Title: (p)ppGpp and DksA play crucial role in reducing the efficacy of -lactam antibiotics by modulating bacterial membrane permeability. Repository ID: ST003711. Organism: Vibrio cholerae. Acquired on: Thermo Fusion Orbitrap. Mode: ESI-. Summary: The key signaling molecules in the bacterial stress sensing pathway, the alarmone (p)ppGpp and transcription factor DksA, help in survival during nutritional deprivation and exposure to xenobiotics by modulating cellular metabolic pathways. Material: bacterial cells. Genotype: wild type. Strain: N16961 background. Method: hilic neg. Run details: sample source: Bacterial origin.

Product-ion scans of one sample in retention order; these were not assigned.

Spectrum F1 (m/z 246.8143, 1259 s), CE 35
strong (>30%): 108.9015 110.8985 175.0759
medium (5-30%): 51.0244

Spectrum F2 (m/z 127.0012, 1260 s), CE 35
strong (>30%): 59.0135
medium (5-30%): 51.3714 52.4079 53.8270 58.5041 65.8740 68.1439 69.1820 93.1949

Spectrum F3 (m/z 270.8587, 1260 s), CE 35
strong (>30%): 54.0701 55.9141 59.0134 60.8868 96.0092 137.0865

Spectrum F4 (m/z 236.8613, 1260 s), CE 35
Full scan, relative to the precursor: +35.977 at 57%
strong (>30%): 59.0134 72.9692 118.0606 139.8487 158.0733 212.8388

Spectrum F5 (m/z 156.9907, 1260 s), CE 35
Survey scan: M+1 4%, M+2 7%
strong (>30%): 59.0135

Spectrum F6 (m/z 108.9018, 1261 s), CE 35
strong (>30%): 53.3614 54.1570 55.8953 58.1181 77.1209 80.5375 85.4020 91.8319 93.6656 93.7754 103.5892

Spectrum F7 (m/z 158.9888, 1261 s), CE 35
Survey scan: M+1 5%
strong (>30%): 59.0135
medium (5-30%): 60.9927
weak (<5%): 60.0167 61.0176 148.0521

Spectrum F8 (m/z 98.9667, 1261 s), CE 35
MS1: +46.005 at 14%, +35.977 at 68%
strong (>30%): 60.9928
medium (5-30%): 53.0068 75.0667 87.0349

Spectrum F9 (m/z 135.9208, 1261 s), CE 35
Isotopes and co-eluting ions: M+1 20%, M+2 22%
strong (>30%): 61.9880
medium (5-30%): 56.0691 63.9673 74.0619

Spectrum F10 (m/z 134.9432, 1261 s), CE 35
strong (>30%): 59.0135 90.9355 99.9252 106.9000 107.0497 119.8495 123.1098

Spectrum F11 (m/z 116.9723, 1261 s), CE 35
strong (>30%): 59.0134 99.9254 109.1311 110.1114

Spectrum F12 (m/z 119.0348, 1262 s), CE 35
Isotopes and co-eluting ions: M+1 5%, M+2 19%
strong (>30%): 59.0135

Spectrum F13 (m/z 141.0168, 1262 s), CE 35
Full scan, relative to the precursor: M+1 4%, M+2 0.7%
strong (>30%): 59.0135
weak (<5%): 78.9184

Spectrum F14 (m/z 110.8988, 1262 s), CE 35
strong (>30%): 52.4555 58.7562 66.8720 69.1175 80.5533 81.2646 85.3970 96.6628 97.3104

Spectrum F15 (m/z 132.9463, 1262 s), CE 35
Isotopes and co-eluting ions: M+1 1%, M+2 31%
strong (>30%): 59.0135
medium (5-30%): 81.2033 84.2156 110.9060 124.7831

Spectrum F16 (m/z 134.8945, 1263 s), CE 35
strong (>30%): 99.9253 107.0496 134.8942
medium (5-30%): 59.0136 88.9948 90.9353 96.9057

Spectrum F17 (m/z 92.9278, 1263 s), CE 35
strong (>30%): 51.3239 51.4074 59.0134 59.2785 65.0140 65.4863 69.3428 78.9797 86.2285

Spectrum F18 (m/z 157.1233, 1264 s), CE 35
strong (>30%): 59.0135

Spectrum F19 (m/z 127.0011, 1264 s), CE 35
strong (>30%): 59.0135
medium (5-30%): 66.1163 76.8605 85.9478

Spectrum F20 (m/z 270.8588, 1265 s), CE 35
strong (>30%): 55.4771 66.3223 74.7445 84.9541 101.2671 113.6811 132.9457 143.3250

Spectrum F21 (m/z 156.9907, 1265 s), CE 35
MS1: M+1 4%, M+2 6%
strong (>30%): 59.0135

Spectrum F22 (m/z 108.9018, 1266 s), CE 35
strong (>30%): 58.5843 60.4354 91.2495 99.3404

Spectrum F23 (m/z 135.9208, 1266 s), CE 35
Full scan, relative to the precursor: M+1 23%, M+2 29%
strong (>30%): 61.9880
medium (5-30%): 59.9639 126.9305 130.9293

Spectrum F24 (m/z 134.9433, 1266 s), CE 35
strong (>30%): 59.0134 71.9537 90.9353 96.1018 99.9253 107.0495 118.0061 127.9504 129.0504

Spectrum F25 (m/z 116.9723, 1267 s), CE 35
strong (>30%): 59.0134 76.8852 93.0544 99.9253

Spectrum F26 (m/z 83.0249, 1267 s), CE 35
strong (>30%): 53.5056 57.3432 58.0951 59.3835 59.8336 60.1506 62.9414 63.4304 64.9592 83.0246

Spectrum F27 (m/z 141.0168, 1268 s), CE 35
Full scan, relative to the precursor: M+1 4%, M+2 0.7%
strong (>30%): 59.0135
weak (<5%): 78.9184

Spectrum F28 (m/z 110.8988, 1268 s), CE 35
strong (>30%): 78.9530 85.2879

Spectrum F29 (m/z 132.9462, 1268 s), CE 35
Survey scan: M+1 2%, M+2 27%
strong (>30%): 59.0135
medium (5-30%): 57.9786 66.3204 78.3859 80.0970 80.8079 97.2313 103.1848

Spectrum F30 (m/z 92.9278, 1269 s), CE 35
strong (>30%): 51.5154 53.4694 59.5882 60.7140 64.0062 64.0547 65.0141 76.6396 84.1316
